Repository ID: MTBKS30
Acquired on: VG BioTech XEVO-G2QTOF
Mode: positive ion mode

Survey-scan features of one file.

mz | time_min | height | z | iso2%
139.987 | 8.49 | 4.9e2 | - | -
279.231 | 8.54 | 4.7e2 | - | -
90.505 | 8.56 | 4.6e2 | - | -
111.521 | 8.82 | 4.5e2 | - | -
90.506 | 8.86 | 5.0e2 | - | -
184.983 | 8.89 | 5.5e2 | - | -
139.988 | 8.92 | 6.7e2 | - | -
184.986 | 8.93 | 7.7e2 | - | -
279.232 | 8.94 | 4.5e2 | - | -
184.985 | 8.98 | 7.6e2 | - | -
111.520 | 8.98 | 4.5e2 | - | -
111.522 | 8.98 | 4.7e2 | - | -
251.138 | 9.01 | 4.9e2 | - | -
184.988 | 9.01 | 5.4e2 | - | -
90.506 | 9.05 | 5.2e2 | - | -
111.521 | 9.06 | 5.1e2 | - | -
163.037 | 9.10 | 5.3e2 | - | -
520.338 | 9.13 | 8.8e2 | - | -
111.521 | 9.16 | 5.7e2 | - | -
353.268 | 9.17 | 1.1e3 | - | -
353.265 | 9.17 | 6.9e2 | - | -
200.201 | 9.17 | 5.8e2 | - | -
163.039 | 9.23 | 4.7e2 | - | -
251.138 | 9.24 | 4.7e2 | - | -
186.981 | 9.27 | 5.1e2 | - | -
139.988 | 9.27 | 7.5e2 | - | -
111.521 | 9.37 | 5.9e2 | - | -
90.506 | 9.37 | 5.8e2 | - | -
623.259 | 9.39 | 5.5e2 | - | -
623.247 | 9.41 | 6.1e2 | 1 | -
90.506 | 9.53 | 6.4e2 | - | -
279.231 | 9.54 | 5.4e2 | - | -
163.039 | 9.56 | 4.5e2 | - | -
90.506 | 9.58 | 7.4e2 | - | -
111.521 | 9.59 | 6.8e2 | 1 | -
354.407 | 9.60 | 6.7e2 | 1 | -
113.016 | 9.64 | 4.7e2 | - | -
186.981 | 9.67 | 4.5e2 | - | -
255.237 | 9.70 | 4.6e2 | - | -
111.521 | 9.70 | 6.1e2 | - | -
496.347 | 9.83 | 4.8e2 | - | -
496.340 | 9.83 | 6.8e2 | - | -
111.521 | 9.83 | 5.9e2 | - | -
139.987 | 9.96 | 7.6e2 | - | -
186.978 | 10.01 | 4.7e2 | - | -
112.518 | 10.03 | 5.4e2 | - | -
139.987 | 10.04 | 6.3e2 | - | -
90.505 | 10.04 | 6.3e2 | - | -
186.982 | 10.05 | 4.5e2 | - | -
111.521 | 10.05 | 6.8e2 | - | -
139.988 | 10.08 | 7.7e2 | - | -
90.508 | 10.08 | 5.2e2 | - | -
283.260 | 10.09 | 4.9e2 | - | -
149.023 | 10.10 | 1.4e3 | - | -
283.263 | 10.11 | 5.2e2 | - | -
283.263 | 10.16 | 6.0e2 | - | -
186.979 | 10.18 | 5.0e2 | - | -
139.987 | 10.23 | 8.4e2 | - | -
283.262 | 10.24 | 7.3e2 | - | -
223.988 | 10.25 | 5.4e2 | - | -
90.505 | 10.27 | 6.4e2 | - | -
283.264 | 10.27 | 1.0e3 | - | -
186.981 | 10.27 | 5.0e2 | - | -
184.982 | 10.29 | 5.8e2 | - | -
251.140 | 10.34 | 5.4e2 | - | -
186.982 | 10.34 | 4.5e2 | - | -
223.989 | 10.38 | 4.6e2 | - | -
163.039 | 10.43 | 5.0e2 | - | -
223.987 | 10.44 | 5.4e2 | - | -
223.990 | 10.47 | 4.7e2 | - | -
186.982 | 10.50 | 4.5e2 | - | -
283.263 | 10.50 | 8.7e2 | - | -
223.987 | 10.52 | 4.7e2 | - | -
283.264 | 10.54 | 8.1e2 | - | -
186.980 | 10.56 | 5.3e2 | - | -
111.521 | 10.57 | 6.5e2 | - | -
223.989 | 10.57 | 4.6e2 | - | -
283.256 | 10.58 | 4.9e2 | - | -
223.987 | 10.60 | 6.4e2 | - | -
283.264 | 10.62 | 6.8e2 | 1 | -
283.261 | 10.63 | 5.1e2 | - | -
223.991 | 10.64 | 5.5e2 | - | -
139.986 | 10.66 | 6.1e2 | - | -
283.264 | 10.67 | 7.5e2 | 1 | -
186.982 | 10.70 | 6.4e2 | - | -
90.506 | 10.72 | 8.3e2 | - | -
184.985 | 10.73 | 1.1e3 | - | -
113.017 | 10.73 | 4.8e2 | - | -
111.521 | 10.74 | 8.0e2 | - | -
139.988 | 10.74 | 8.3e2 | - | -
267.269 | 10.79 | 7.3e2 | 1 | -
606.252 | 10.80 | 1.0e3 | - | -
608.259 | 10.81 | 1.0e3 | - | -
639.426 | 10.82 | 8.3e2 | - | -
606.247 | 10.83 | 9.9e2 | - | -
608.255 | 10.83 | 6.1e2 | - | -
297.240 | 10.86 | 4.9e2 | - | -
268.272 | 10.86 | 8.3e2 | - | -
280.264 | 10.86 | 1.3e3 | - | -
255.231 | 10.86 | 6.9e2 | - | -
263.240 | 10.86 | 6.1e2 | - | -
383.254 | 10.86 | 4.6e2 | - | -
224.166 | 10.87 | 1.1e3 | - | -
599.410 | 10.87 | 8.1e2 | - | -
633.410 | 10.87 | 6.3e2 | - | -
263.235 | 10.87 | 5.7e2 | - | -
449.108 | 10.87 | 4.8e2 | - | -
317.213 | 10.87 | 6.5e2 | - | -
142.124 | 10.87 | 6.6e2 | - | -
633.420 | 10.88 | 4.8e2 | - | -
617.425 | 10.88 | 5.4e2 | 1 | -
600.415 | 10.88 | 4.6e2 | - | -
599.402 | 10.88 | 8.6e2 | 1 | -
459.322 | 10.88 | 4.6e2 | - | -
421.355 | 10.88 | 5.2e2 | - | -
607.265 | 10.89 | 7.6e2 | - | -
482.397 | 10.89 | 5.9e2 | - | -
142.121 | 10.89 | 5.8e2 | - | -
249.259 | 10.90 | 7.5e2 | - | -
153.128 | 10.90 | 6.2e2 | - | -
297.243 | 10.90 | 6.0e2 | - | -
606.245 | 10.90 | 4.8e2 | - | -
526.434 | 10.90 | 4.7e2 | - | -
459.308 | 10.90 | 6.2e2 | - | -
465.380 | 10.90 | 5.4e2 | - | -
377.324 | 10.90 | 8.7e2 | - | -
279.232 | 10.90 | 7.9e2 | - | -
691.399 | 10.90 | 5.9e2 | - | -
482.411 | 10.90 | 5.7e2 | - | -
466.411 | 10.90 | 5.0e2 | - | -
623.287 | 10.90 | 4.6e2 | - | -
421.347 | 10.90 | 5.1e2 | - | -
377.336 | 10.91 | 6.2e2 | - | -
698.506 | 10.91 | 6.1e2 | - | -
381.242 | 10.91 | 5.7e2 | - | -
352.320 | 10.93 | 8.8e2 | - | -
399.249 | 10.93 | 4.7e2 | - | -
221.150 | 10.93 | 5.1e2 | - | -
634.422 | 10.93 | 1.1e3 | - | -
435.289 | 10.93 | 9.4e2 | - | -
591.386 | 10.93 | 6.6e2 | - | -
635.411 | 10.93 | 4.8e2 | - | -
299.200 | 10.93 | 9.1e2 | - | -
583.423 | 10.93 | 6.7e2 | - | -
382.251 | 10.93 | 6.2e2 | - | -
598.402 | 10.93 | 5.8e2 | - | -
395.260 | 10.93 | 4.6e2 | - | -
249.257 | 10.94 | 7.6e2 | - | -
383.257 | 10.94 | 1.6e3 | - | -
167.107 | 10.94 | 1.3e3 | - | -
662.420 | 10.94 | 8.6e2 | - | -
365.246 | 10.94 | 7.2e2 | 1 | -
526.435 | 10.94 | 6.9e2 | - | -
672.427 | 10.94 | 5.3e2 | - | -
407.259 | 10.94 | 4.8e2 | - | -
547.360 | 10.94 | 4.7e2 | - | -
645.413 | 10.94 | 6.0e2 | - | -
581.400 | 10.94 | 9.9e2 | 1 | -
233.154 | 10.94 | 8.6e2 | - | -
250.154 | 10.94 | 5.8e2 | - | -
381.239 | 10.94 | 8.1e2 | - | -
591.389 | 10.94 | 5.0e2 | - | -
291.197 | 10.95 | 7.0e2 | - | -
255.231 | 10.95 | 6.7e2 | - | -
621.268 | 10.95 | 5.9e2 | - | -
459.310 | 10.95 | 8.5e2 | - | -
316.205 | 10.95 | 5.3e2 | - | -
415.286 | 10.95 | 5.0e2 | - | -
399.254 | 10.95 | 4.9e2 | - | -
503.335 | 10.95 | 8.0e2 | - | -
597.397 | 10.95 | 6.0e2 | - | -
570.459 | 10.95 | 4.6e2 | - | -
547.365 | 10.95 | 4.5e2 | - | -
268.270 | 10.95 | 1.3e3 | 1 | -
315.196 | 10.95 | 6.8e2 | - | -
662.415 | 10.96 | 6.9e2 | 1 | -
149.023 | 10.96 | 1.0e3 | - | -
163.112 | 10.96 | 8.1e2 | 1 | -
465.378 | 10.96 | 4.8e2 | - | -
482.405 | 10.96 | 6.6e2 | 1 | -
316.201 | 10.96 | 6.6e2 | - | -
547.358 | 10.96 | 5.1e2 | - | -
279.232 | 10.96 | 5.7e2 | - | -
459.309 | 10.96 | 1.0e3 | - | -
633.428 | 10.96 | 7.2e2 | - | -
633.398 | 10.96 | 5.6e2 | - | -
377.325 | 10.97 | 1.0e3 | - | -
421.352 | 10.97 | 6.4e2 | - | -
333.298 | 10.97 | 5.0e2 | - | -
653.305 | 10.97 | 4.5e2 | 1 | 29
171.152 | 10.98 | 5.5e2 | - | -
415.286 | 10.98 | 4.9e2 | - | -
438.375 | 10.98 | 4.8e2 | - | -
381.248 | 10.98 | 5.5e2 | - | -
333.301 | 10.99 | 5.5e2 | - | -
249.260 | 10.99 | 4.7e2 | - | -
377.330 | 10.99 | 8.7e2 | - | -
721.374 | 10.99 | 4.9e2 | 1 | -
284.263 | 10.99 | 9.0e2 | - | -
110.020 | 10.99 | 5.7e2 | - | -
675.268 | 11.00 | 7.1e2 | - | -
654.331 | 11.00 | 5.0e2 | - | -
240.159 | 11.00 | 7.4e2 | - | -
675.257 | 11.00 | 6.8e2 | - | -
636.251 | 11.01 | 6.6e2 | - | -
171.149 | 11.01 | 8.6e2 | - | -
636.260 | 11.01 | 7.9e2 | - | -
622.269 | 11.02 | 5.1e2 | - | -
153.129 | 11.02 | 4.9e2 | - | -
255.234 | 11.02 | 5.3e2 | - | -
599.413 | 11.03 | 6.6e2 | - | -
279.233 | 11.03 | 5.6e2 | - | -
609.261 | 11.03 | 7.1e2 | - | -
356.350 | 11.03 | 6.5e2 | - | -
377.326 | 11.04 | 5.4e2 | - | -
610.285 | 11.04 | 7.5e2 | - | -
339.345 | 11.04 | 1.6e3 | 1 | -
202.181 | 11.05 | 6.3e2 | - | -
339.348 | 11.06 | 9.6e2 | - | -
608.270 | 11.06 | 8.2e2 | - | -
257.268 | 11.06 | 1.4e3 | - | -
149.023 | 11.06 | 6.3e2 | - | -
171.149 | 11.06 | 9.4e2 | 1 | -
599.411 | 11.06 | 8.9e2 | - | -
271.285 | 11.06 | 5.5e2 | - | -
600.415 | 11.07 | 5.8e2 | - | -
599.422 | 11.07 | 7.6e2 | - | -
171.147 | 11.07 | 6.9e2 | - | -
153.139 | 11.08 | 5.8e2 | - | -
615.405 | 11.08 | 5.4e2 | - | -
85.076 | 11.08 | 1.5e3 | - | -
235.183 | 11.08 | 4.7e2 | - | -
669.252 | 11.09 | 5.8e2 | - | -
271.281 | 11.09 | 5.1e2 | - | -
281.244 | 11.10 | 5.9e2 | - | -
637.262 | 11.10 | 5.1e2 | - | -
1279.512 | 11.10 | 4.7e2 | - | -
653.273 | 11.10 | 8.3e2 | - | -
669.261 | 11.10 | 7.1e2 | - | -
181.124 | 11.10 | 6.2e2 | - | -
1244.521 | 11.10 | 5.6e2 | - | -
670.253 | 11.10 | 5.3e2 | - | -
1240.530 | 11.10 | 1.1e3 | - | -
225.169 | 11.10 | 6.4e2 | - | -
653.259 | 11.10 | 8.5e2 | - | -
1279.489 | 11.10 | 5.4e2 | 1 | 51
625.261 | 11.10 | 6.3e2 | - | -
284.294 | 11.11 | 5.3e2 | - | -
146.980 | 11.11 | 7.8e2 | - | -
283.262 | 11.11 | 6.1e2 | - | -
265.258 | 11.11 | 4.8e2 | - | -
130.159 | 11.11 | 6.0e2 | - | -
1240.560 | 11.11 | 4.9e2 | - | -
1240.513 | 11.11 | 6.2e2 | - | -
265.253 | 11.12 | 1.1e3 | 1 | -
653.285 | 11.12 | 1.1e3 | - | -
284.290 | 11.12 | 7.3e2 | - | -
653.300 | 11.12 | 6.9e2 | - | -
660.233 | 11.12 | 8.3e2 | - | -
1242.515 | 11.12 | 1.5e3 | - | -
354.337 | 11.13 | 1.6e3 | 1 | -
336.327 | 11.13 | 9.9e2 | - | -
355.340 | 11.13 | 5.0e2 | - | -
153.132 | 11.13 | 5.4e2 | - | -
624.289 | 11.14 | 1.1e3 | - | -
283.265 | 11.14 | 8.2e2 | - | -
240.160 | 11.14 | 9.3e2 | - | -
235.181 | 11.14 | 4.8e2 | - | -
144.982 | 11.15 | 1.6e3 | - | -
181.123 | 11.16 | 9.1e2 | - | -
599.420 | 11.17 | 7.7e2 | - | -
596.293 | 11.17 | 6.1e2 | - | -
235.182 | 11.17 | 5.0e2 | - | -
624.289 | 11.17 | 4.9e2 | - | -
641.264 | 11.17 | 6.8e2 | - | -
631.234 | 11.18 | 1.2e3 | 1 | 15
638.272 | 11.18 | 5.5e2 | - | -
625.270 | 11.18 | 5.0e2 | - | -
228.197 | 11.18 | 8.9e2 | 1 | -
173.133 | 11.18 | 6.3e2 | - | -
209.154 | 11.19 | 6.6e2 | - | -
637.267 | 11.19 | 1.4e3 | - | -
657.268 | 11.19 | 4.9e2 | - | -
191.143 | 11.19 | 5.2e2 | - | -
226.181 | 11.19 | 1.5e3 | 1 | -
272.278 | 11.20 | 9.4e2 | - | -
589.247 | 11.20 | 1.4e3 | 1 | -
153.141 | 11.20 | 6.6e2 | - | -
622.279 | 11.20 | 6.5e2 | - | -
338.340 | 11.20 | 5.3e2 | - | -
641.263 | 11.20 | 4.6e2 | - | -
637.274 | 11.20 | 6.9e2 | - | -
225.169 | 11.21 | 9.0e2 | - | -
657.278 | 11.21 | 4.6e2 | - | -
240.160 | 11.21 | 9.5e2 | - | -
281.248 | 11.21 | 5.7e2 | - | -
661.412 | 11.22 | 1.1e3 | 1 | -
479.280 | 11.22 | 1.0e3 | - | -
153.139 | 11.22 | 6.6e2 | - | -
615.405 | 11.22 | 5.8e2 | - | -
600.416 | 11.23 | 1.2e3 | - | -
451.282 | 11.23 | 5.2e2 | - | -
163.112 | 11.23 | 5.3e2 | 1 | -
299.702 | 11.24 | 7.0e2 | - | -
592.276 | 11.25 | 9.4e2 | - | -
235.180 | 11.25 | 4.6e2 | - | -
591.258 | 11.26 | 6.9e2 | - | -
202.180 | 11.27 | 1.0e3 | - | -
254.156 | 11.27 | 5.2e2 | - | -
153.137 | 11.27 | 5.5e2 | - | -
384.349 | 11.28 | 1.3e3 | - | -
339.346 | 11.28 | 1.5e3 | 1 | -
385.350 | 11.28 | 4.9e2 | - | -
594.278 | 11.28 | 4.8e2 | - | -
422.304 | 11.29 | 1.2e3 | - | -
384.347 | 11.29 | 1.4e3 | - | -
600.420 | 11.30 | 1.3e3 | 1 | -
615.405 | 11.30 | 7.2e2 | - | -
299.703 | 11.30 | 6.5e2 | - | -
661.413 | 11.31 | 1.2e3 | 1 | 13
226.181 | 11.31 | 4.8e2 | - | -
381.245 | 11.31 | 4.9e2 | - | -
479.279 | 11.31 | 7.5e2 | - | -
451.286 | 11.31 | 5.0e2 | - | -
384.339 | 11.32 | 4.6e2 | - | -
202.181 | 11.32 | 8.8e2 | - | -
622.280 | 11.32 | 8.4e2 | - | -
104.107 | 11.32 | 6.3e2 | - | -
625.294 | 11.33 | 4.7e2 | - | -
593.272 | 11.33 | 7.5e2 | 1 | -
422.301 | 11.33 | 7.4e2 | - | -
384.349 | 11.33 | 6.3e2 | - | -
124.087 | 11.33 | 7.5e2 | - | -
615.414 | 11.33 | 5.1e2 | - | -
158.118 | 11.34 | 4.7e2 | - | -
349.178 | 11.34 | 4.6e2 | - | -
621.276 | 11.34 | 6.1e2 | - | -
254.156 | 11.34 | 5.5e2 | - | -
245.114 | 11.35 | 5.5e2 | - | -
153.139 | 11.36 | 5.8e2 | - | -
299.196 | 11.37 | 6.2e2 | - | -
647.261 | 11.37 | 8.6e2 | 1 | -
245.118 | 11.38 | 5.3e2 | - | -
608.237 | 11.39 | 1.0e3 | - | -
624.281 | 11.39 | 5.6e2 | - | -
1216.552 | 11.39 | 4.7e2 | - | -
638.275 | 11.39 | 8.6e2 | - | -
673.284 | 11.39 | 5.9e2 | - | -
1212.571 | 11.39 | 9.3e2 | - | -
1253.542 | 11.40 | 1.2e3 | - | -
657.290 | 11.40 | 5.9e2 | - | -
671.288 | 11.40 | 5.4e2 | 1 | -
652.284 | 11.40 | 9.3e2 | - | -
624.289 | 11.40 | 7.1e2 | 1 | -
621.275 | 11.40 | 5.8e2 | - | -
274.139 | 11.41 | 1.6e3 | 2 | -
608.372 | 11.41 | 7.5e2 | - | -
640.288 | 11.41 | 1.4e3 | - | -
647.250 | 11.41 | 1.3e3 | - | -
1212.554 | 11.41 | 8.9e2 | - | -
638.288 | 11.41 | 5.2e2 | - | -
1253.525 | 11.41 | 1.0e3 | - | -
671.277 | 11.41 | 6.9e2 | 1 | -
146.980 | 11.41 | 5.2e2 | - | -
673.290 | 11.41 | 4.8e2 | - | -
652.280 | 11.42 | 7.3e2 | - | -
1252.562 | 11.42 | 7.6e2 | - | -
245.114 | 11.45 | 4.6e2 | - | -
104.107 | 11.45 | 5.6e2 | - | -
289.142 | 11.46 | 5.9e2 | - | -
225.167 | 11.47 | 5.5e2 | - | -
171.149 | 11.47 | 7.3e2 | - | -
284.295 | 11.47 | 1.6e3 | 1 | -
235.181 | 11.48 | 5.0e2 | - | -
167.033 | 11.48 | 7.7e2 | - | -
430.252 | 11.49 | 5.7e2 | 1 | -
897.591 | 11.49 | 1.3e3 | - | -
279.158 | 11.49 | 8.1e2 | - | -
985.645 | 11.49 | 7.3e2 | - | -
202.184 | 11.49 | 5.5e2 | - | -
512.302 | 11.49 | 5.6e2 | - | -
336.325 | 11.50 | 1.4e3 | - | -
941.618 | 11.50 | 1.6e3 | 1 | -
338.347 | 11.50 | 4.8e2 | - | -
490.290 | 11.50 | 4.5e2 | - | -
898.597 | 11.50 | 8.2e2 | 1 | -
338.340 | 11.51 | 5.9e2 | - | -
282.302 | 11.51 | 4.6e2 | - | -
430.245 | 11.51 | 8.1e2 | - | -
985.635 | 11.51 | 5.4e2 | - | -
766.517 | 11.51 | 4.7e2 | - | -
289.141 | 11.52 | 5.8e2 | - | -
765.504 | 11.52 | 5.2e2 | - | -
490.286 | 11.52 | 5.4e2 | 1 | -
854.570 | 11.52 | 6.8e2 | 1 | -
245.113 | 11.52 | 6.7e2 | - | -
942.623 | 11.52 | 5.7e2 | - | -
409.267 | 11.52 | 4.8e2 | - | -
853.543 | 11.52 | 5.6e2 | - | -
430.238 | 11.53 | 5.5e2 | - | -
